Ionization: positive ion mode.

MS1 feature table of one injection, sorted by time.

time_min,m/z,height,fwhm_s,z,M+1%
15.74,542.517,3.2e1,4,-,-
15.74,145.954,3.2e1,3,-,-
15.74,677.612,2.5e1,4,-,-
15.74,541.518,2.3e1,4,-,-
15.74,229.135,1.7e1,4,-,-
15.75,618.553,6.4e1,5,-,-
15.75,589.510,4.3e1,3,-,-
15.75,714.633,2.7e1,7,-,-
15.75,583.551,2.5e1,12,-,-
15.75,733.667,1.5e1,6,-,-
15.75,579.521,4.9e1,16,-,-
15.75,530.423,2.0e1,6,-,-
15.76,624.581,5.5e1,5,-,-
15.76,674.607,5.0e1,15,-,-
15.76,182.964,4.8e1,5,-,-
15.76,642.548,4.3e1,3,-,-
15.76,581.543,4.2e1,8,-,-
15.76,406.303,4.0e1,5,-,-
15.76,569.534,3.6e1,7,-,-
15.76,142.990,2.4e1,8,-,-
15.76,337.250,2.1e1,5,-,-
15.76,567.312,1.9e1,4,-,-
15.76,486.464,1.7e1,9,-,-
15.76,499.469,1.3e1,5,-,-
15.77,619.554,4.8e1,6,-,-
15.77,595.547,3.7e1,4,-,-
15.77,670.574,3.5e1,5,-,-
15.77,494.433,3.0e1,8,-,-
15.77,720.639,2.5e1,3,-,-
15.77,716.650,2.4e1,5,-,-
15.77,545.461,1.7e1,4,-,-
15.77,569.414,1.7e1,6,-,-
15.78,354.170,5.8e1,5,-,-
15.78,562.498,5.7e1,7,-,-
15.78,637.604,3.6e1,4,-,-
15.78,666.632,3.4e1,4,-,-
15.78,617.552,3.0e1,5,-,-
15.78,506.442,2.9e1,5,-,-
15.78,657.558,2.6e1,9,-,-
15.78,654.529,2.2e1,3,-,-
15.79,630.540,5.5e1,12,-,-
15.79,602.515,5.3e1,6,-,-
15.79,565.506,4.9e1,8,-,-
15.79,603.520,4.1e1,13,-,-
15.79,589.500,4.1e1,4,-,-
15.79,577.498,3.9e1,7,-,-
15.79,688.610,3.9e1,5,-,-
15.79,520.446,3.4e1,7,-,-
15.79,705.623,2.3e1,2,-,-
15.79,585.446,2.0e1,4,-,-
15.79,513.495,1.8e1,4,-,-
15.80,607.550,5.7e1,7,-,-
15.80,567.522,5.4e1,17,-,-
15.80,512.481,4.5e1,25,-,-
15.80,686.612,3.2e1,4,-,-
15.80,568.408,1.8e1,4,-,-
15.80,699.577,1.7e1,5,-,-
15.81,568.535,7.0e1,9,-,-
15.81,650.600,6.6e1,4,-,-
15.81,596.565,6.3e1,6,-,-
15.81,660.591,5.9e1,15,-,-
15.81,141.989,4.3e1,5,-,-
15.81,523.464,3.3e1,5,-,-
15.81,718.658,3.0e1,2,-,-
15.81,597.558,2.6e1,6,-,-
15.81,470.440,2.0e1,7,-,-
15.81,641.525,1.8e1,5,-,-
15.81,636.591,7.3e1,18,-,-
15.81,526.499,5.4e1,10,-,-
15.81,574.491,5.2e1,4,-,-
15.81,672.583,4.5e1,10,-,-
15.81,563.493,3.7e1,15,-,-
15.81,521.463,2.3e1,4,-,-
15.81,102.131,1.5e1,7,-,-
15.81,273.156,1.5e1,3,-,-
15.82,140.997,4.7e1,17,-,-
15.82,529.338,4.6e1,3,-,-
15.82,663.615,3.4e1,4,-,-
15.82,645.553,3.3e1,12,-,-
15.82,684.600,3.0e1,10,-,-
15.82,716.641,2.4e1,6,-,-
15.82,531.417,2.0e1,4,-,-
15.82,703.639,1.9e1,4,-,-
15.83,524.472,6.9e1,6,-,-
15.83,620.563,6.6e1,14,-,-
15.83,648.591,6.4e1,9,-,-
15.83,623.580,4.7e1,21,-,-
15.83,635.580,3.9e1,6,-,-
15.83,569.543,3.4e1,3,-,-
15.83,506.435,3.2e1,5,-,-
15.83,671.569,2.6e1,4,-,-
15.84,582.552,5.1e1,3,-,-
15.84,704.638,4.0e1,8,-,-
15.84,572.482,2.6e1,10,-,-
15.85,697.592,1.5e1,5,-,-
15.86,182.960,5.0e1,3,-,-
15.86,658.581,4.7e1,10,-,-
15.86,485.308,4.5e1,5,-,-
15.86,338.322,3.6e1,2,-,-
15.86,589.506,3.3e1,5,-,-
15.86,145.955,2.7e1,4,-,-
15.86,720.656,2.3e1,4,-,-
15.86,529.505,1.2e1,4,-,-
15.86,660.596,5.2e1,2,-,-
15.86,485.316,5.1e1,14,-,-
15.86,560.471,4.4e1,6,-,-
15.86,537.485,3.4e1,10,-,-
15.86,653.618,2.4e1,4,-,-
15.86,715.150,1.7e1,3,-,-
15.87,618.550,7.2e1,9,-,-
15.87,610.573,7.1e1,27,-,-
15.87,562.488,6.5e1,4,-,-
15.87,632.564,6.2e1,14,-,-
15.87,662.604,5.7e1,37,-,-
15.87,670.563,3.8e1,6,-,-
15.87,541.514,2.5e1,4,-,-
15.87,726.626,2.2e1,6,-,-
15.87,839.387,1.2e1,2,-,-
15.88,676.623,4.5e1,8,-,-
15.88,549.470,4.3e1,11,-,-
15.88,595.549,4.2e1,7,-,-
15.88,633.559,3.9e1,4,-,-
15.88,101.015,1.7e1,10,-,-
15.89,644.560,5.4e1,13,-,-
15.89,649.590,4.1e1,5,-,-
15.89,525.499,3.2e1,7,-,-
15.89,523.469,2.4e1,3,-,-
15.89,273.160,2.4e1,4,-,-
15.89,514.496,2.3e1,8,-,-
15.89,927.158,2.1e1,9,-,-
15.89,284.887,1.8e1,3,-,-
15.89,215.121,1.6e1,5,-,-
15.89,756.656,1.5e1,6,-,-
15.90,674.604,5.2e1,7,-,-
15.90,565.511,5.1e1,17,-,-
15.90,630.551,5.1e1,6,-,-
15.90,647.578,3.7e1,9,-,-
15.90,629.536,2.7e1,4,-,-
15.90,556.536,2.6e1,3,-,-
15.90,627.593,1.8e1,4,-,-
15.91,568.530,6.8e1,4,-,-
15.91,658.569,5.2e1,6,-,-
15.91,510.458,4.7e1,3,1,50
15.91,339.164,2.8e1,3,-,-
15.91,528.507,2.7e1,3,-,-
15.91,696.602,2.6e1,4,-,-
15.91,708.677,2.0e1,3,-,-
15.92,639.597,2.8e1,8,-,-
15.92,626.603,2.7e1,5,-,-
15.92,612.477,2.7e1,2,-,-
15.92,184.987,5.5e1,3,-,-
15.92,397.268,5.3e1,4,-,-
15.92,537.477,3.7e1,5,-,-
15.92,243.880,3.6e1,12,-,-
15.92,498.469,3.2e1,11,-,-
15.92,229.134,2.5e1,4,-,-
15.92,427.276,2.4e1,4,-,-
15.93,562.493,6.6e1,6,-,-
15.93,624.584,6.1e1,8,-,-
15.93,141.988,4.0e1,6,-,-
15.93,686.604,3.9e1,10,1,54
15.93,600.492,3.8e1,10,-,-
15.93,223.986,3.0e1,6,-,-
15.93,657.553,2.8e1,4,-,-
15.94,636.589,7.5e1,26,-,-
15.94,603.508,4.5e1,5,-,-
15.94,635.572,3.6e1,5,-,-
15.94,496.459,3.0e1,4,-,-
15.94,673.600,2.8e1,7,-,-
15.94,689.609,2.8e1,4,-,-
15.94,182.190,1.6e1,4,-,-
15.95,664.624,4.7e1,3,-,-
15.95,534.468,4.4e1,3,-,-
15.95,672.581,3.9e1,5,-,-
15.95,609.573,3.8e1,7,-,-
15.95,661.599,3.2e1,7,-,-
15.95,539.497,3.0e1,4,-,-
15.95,671.564,2.5e1,4,-,-
15.95,509.456,2.2e1,5,-,-
15.95,732.692,2.0e1,4,-,-
15.95,523.320,2.0e1,3,-,-
15.96,642.548,4.6e1,8,-,-
15.96,698.606,2.9e1,9,-,-
15.96,615.517,2.4e1,3,-,-
15.96,506.432,2.3e1,5,-,-
15.96,612.599,1.8e1,5,-,-
15.96,839.421,1.4e1,7,-,-
15.97,678.623,3.8e1,8,-,-
15.97,508.451,3.8e1,12,-,-
15.97,645.560,3.3e1,7,-,-
15.97,546.454,3.1e1,7,-,-
15.97,659.566,2.9e1,4,-,-
15.97,521.449,2.7e1,3,-,-
15.97,470.434,2.5e1,5,-,-
15.97,142.991,2.0e1,4,-,-
15.97,740.640,1.4e1,4,-,-
15.97,582.553,7.1e1,10,-,-
15.97,596.565,6.8e1,11,-,-
15.97,593.535,5.2e1,21,-,-
15.97,665.607,3.5e1,6,-,-
15.97,702.631,3.4e1,7,-,-
15.97,498.462,3.1e1,13,-,-
15.97,145.954,2.5e1,4,-,-
15.98,634.566,6.9e1,4,-,-
15.98,555.528,3.5e1,7,-,-
15.98,716.634,2.7e1,4,-,-
15.98,158.968,2.6e1,8,-,-
15.98,715.139,1.9e1,6,-,-
15.99,616.534,6.2e1,27,-,-
15.99,600.373,3.7e1,4,-,-
15.99,523.475,2.9e1,6,-,-
15.99,226.948,2.0e1,6,-,-
16.00,522.464,5.0e1,13,-,-
16.00,558.461,2.1e1,6,-,-
16.01,579.525,6.2e1,5,-,-
16.01,588.498,5.2e1,5,-,-
16.01,652.602,4.9e1,5,-,-
16.01,645.552,3.3e1,5,-,-
16.01,146.982,3.1e1,5,-,-
16.01,704.651,2.8e1,4,-,-
16.01,511.471,2.0e1,5,-,-
16.01,669.549,1.9e1,3,-,-
16.01,251.172,1.7e1,3,-,-
16.02,524.478,5.8e1,7,-,-
16.02,397.276,4.8e1,5,-,-
16.02,560.475,4.8e1,10,-,-
16.02,628.541,4.4e1,3,-,-
16.02,704.640,3.5e1,9,-,-
16.02,496.456,3.5e1,5,-,-
16.02,670.564,3.0e1,8,-,-
16.02,528.504,2.8e1,6,-,-
16.02,301.128,1.4e1,6,-,-
16.03,576.500,6.8e1,4,-,-
16.03,581.542,5.1e1,6,-,-
16.03,666.624,4.3e1,5,-,-
16.03,647.582,3.7e1,9,-,-
16.03,656.553,3.5e1,18,-,-
16.03,569.542,3.5e1,9,-,-
16.03,621.392,3.2e1,5,-,-
16.03,535.461,3.0e1,10,-,-
16.03,442.278,1.8e1,4,-,-
16.03,623.577,3.9e1,4,-,-
16.03,145.958,2.0e1,7,-,-
16.03,223.983,1.9e1,4,-,-
16.03,393.284,1.7e1,3,-,-
16.04,602.519,5.9e1,24,-,-
16.04,184.984,5.6e1,20,-,-
16.04,662.595,5.5e1,5,-,-
16.04,539.502,3.1e1,5,-,-
16.04,496.446,3.0e1,9,-,-
16.04,186.147,1.9e1,10,-,-
16.04,754.647,1.2e1,3,-,-
16.05,139.988,6.2e1,7,-,-
16.05,688.598,3.9e1,8,-,-
16.05,561.463,3.6e1,4,-,-
16.06,562.484,6.1e1,4,-,-
16.06,605.531,5.6e1,9,-,-
16.06,644.551,4.6e1,4,-,-
16.06,111.524,3.6e1,14,-,-
16.06,706.661,3.3e1,4,-,-
16.06,603.508,3.1e1,4,-,-
16.06,584.577,2.3e1,4,-,-
16.06,559.465,2.1e1,12,-,-
16.07,650.596,6.8e1,7,1,58
16.07,638.601,5.8e1,5,-,-
16.07,577.504,5.2e1,9,-,-
16.07,441.283,4.4e1,8,-,-
16.07,631.531,3.6e1,8,-,-
16.07,506.425,2.4e1,5,-,-
16.07,766.651,1.2e1,4,-,-
16.08,658.576,4.7e1,9,1,58
16.08,532.451,2.6e1,4,-,-
16.08,525.467,2.5e1,4,-,-
16.08,664.610,6.8e1,24,-,-
16.08,674.604,5.7e1,11,-,-
16.08,548.473,5.4e1,6,-,-
16.08,591.516,4.7e1,24,-,-
16.08,565.500,4.5e1,3,-,-
16.08,672.582,4.2e1,3,-,-
16.08,583.549,4.0e1,9,-,-
16.08,589.511,3.6e1,3,-,-
16.08,629.534,3.5e1,5,-,-
16.08,575.490,3.2e1,4,-,-
16.08,182.190,2.3e1,6,-,-
16.09,616.536,6.1e1,3,-,-
16.09,676.608,5.5e1,14,1,60
16.09,581.532,4.8e1,3,-,-
16.09,534.466,4.5e1,6,-,-
16.09,537.478,3.4e1,8,-,-
16.09,100.016,2.1e1,5,-,-
16.10,650.605,7.1e1,8,-,-
16.10,593.527,5.0e1,4,-,-
16.10,609.561,4.8e1,20,-,-
16.10,577.491,3.4e1,4,-,-
16.10,586.485,3.2e1,10,-,-
16.10,698.582,2.6e1,4,-,-
16.10,182.962,2.5e1,9,-,-
16.10,765.406,1.7e1,5,-,-
16.10,170.099,1.3e1,7,-,-
16.11,646.576,6.7e1,25,-,-
16.11,662.600,6.4e1,22,-,-
16.11,686.594,3.8e1,5,-,-
16.11,546.466,3.0e1,5,-,-
16.11,518.432,2.2e1,14,-,-
16.11,129.988,2.0e1,7,-,-
16.11,514.500,1.8e1,4,-,-
16.11,468.418,1.5e1,2,-,-
16.12,646.567,6.2e1,15,-,-
16.12,504.412,2.2e1,7,-,-
16.13,595.548,6.0e1,9,-,-
16.13,638.613,5.6e1,3,-,-
16.13,574.492,4.6e1,10,-,-
16.13,665.616,3.8e1,6,-,-
16.13,561.472,2.6e1,9,-,-
16.13,545.451,2.5e1,5,-,-
16.13,338.326,2.4e1,3,-,-
16.13,273.150,1.9e1,4,-,-
16.13,513.484,1.8e1,2,-,-
16.13,559.333,1.5e1,3,-,-
16.14,510.470,4.5e1,8,-,-
16.14,714.615,2.7e1,4,-,-
16.14,587.473,2.6e1,5,-,-
16.14,722.577,2.3e1,4,-,-
16.14,492.419,2.3e1,5,-,-
16.14,521.440,2.3e1,9,-,-
16.14,624.579,5.7e1,5,-,-
16.14,605.539,5.2e1,4,-,-
16.14,706.637,4.3e1,6,-,-
16.14,601.509,3.1e1,3,-,-
16.14,102.135,1.9e1,17,-,-
16.14,471.214,1.3e1,5,-,-
16.14,617.375,1.1e1,6,-,-
16.15,630.541,6.1e1,29,-,-
16.15,553.510,3.7e1,12,-,-
16.15,704.656,3.5e1,4,-,-
16.15,598.490,2.5e1,5,-,-
16.15,523.462,1.9e1,3,-,-
16.15,399.291,1.6e1,5,-,-
16.16,524.482,5.9e1,31,-,-
16.16,615.515,3.1e1,3,-,-
16.16,684.577,2.9e1,4,-,-
16.16,640.615,2.5e1,3,-,-
16.16,746.683,2.0e1,6,-,-
16.16,511.465,2.0e1,5,-,-
16.16,383.252,2.0e1,6,-,-
16.16,103.962,1.9e1,8,-,-
16.16,713.612,1.9e1,3,-,-
16.16,136.022,1.3e1,7,-,-
16.17,548.472,4.8e1,5,-,-
16.17,549.483,3.1e1,5,-,-
16.17,575.487,2.8e1,4,-,-
16.18,548.482,5.1e1,4,-,-
16.18,536.484,4.7e1,4,-,-
16.18,631.543,4.3e1,17,-,-
16.18,413.245,3.5e1,9,-,-
16.18,494.427,3.1e1,4,-,-
16.18,558.458,3.0e1,5,-,-
16.18,697.575,1.3e1,5,-,-
16.19,588.507,6.1e1,10,-,-
16.19,658.574,5.0e1,3,-,-
16.19,581.543,4.7e1,10,-,-
16.19,140.993,2.6e1,7,-,-
16.19,635.574,6.1e1,19,-,-
16.19,250.175,4.2e1,5,-,-
16.19,583.556,3.8e1,7,-,-
16.19,643.547,2.8e1,7,-,-
16.19,627.508,2.7e1,7,-,-
16.19,223.985,1.9e1,4,-,-
16.20,648.596,7.0e1,2,-,-
16.20,676.619,4.9e1,9,-,-
16.20,565.507,4.6e1,5,-,-
16.20,786.703,1.1e1,4,-,-
16.21,540.515,5.7e1,4,-,-
16.21,638.606,5.7e1,4,-,-
16.21,647.570,4.4e1,7,-,-
16.21,510.462,4.2e1,5,-,-
16.21,182.187,2.5e1,5,-,-
16.22,540.498,5.7e1,5,-,-
16.22,588.498,5.0e1,8,-,-
16.22,614.519,4.6e1,7,-,-
16.22,678.639,3.9e1,3,-,-
16.22,563.498,3.6e1,5,-,-
16.22,560.477,3.5e1,10,-,-
16.22,441.267,3.1e1,5,-,-
16.22,584.446,2.2e1,4,-,-
16.22,567.316,1.6e1,4,-,-
16.22,839.441,1.6e1,6,-,-
16.23,579.519,5.6e1,5,-,-
16.23,556.538,3.7e1,5,-,-
16.23,182.957,2.2e1,2,-,-
16.23,482.443,2.1e1,4,-,-
16.23,519.424,1.3e1,5,-,-
16.23,170.099,1.3e1,3,-,-
16.24,536.474,6.3e1,10,-,-
16.24,621.559,4.6e1,9,-,-
16.24,534.465,3.9e1,7,-,-
16.24,680.658,3.8e1,5,-,-
16.24,716.635,3.4e1,13,-,-
16.24,629.517,2.9e1,7,-,-
16.24,744.667,2.4e1,4,-,-
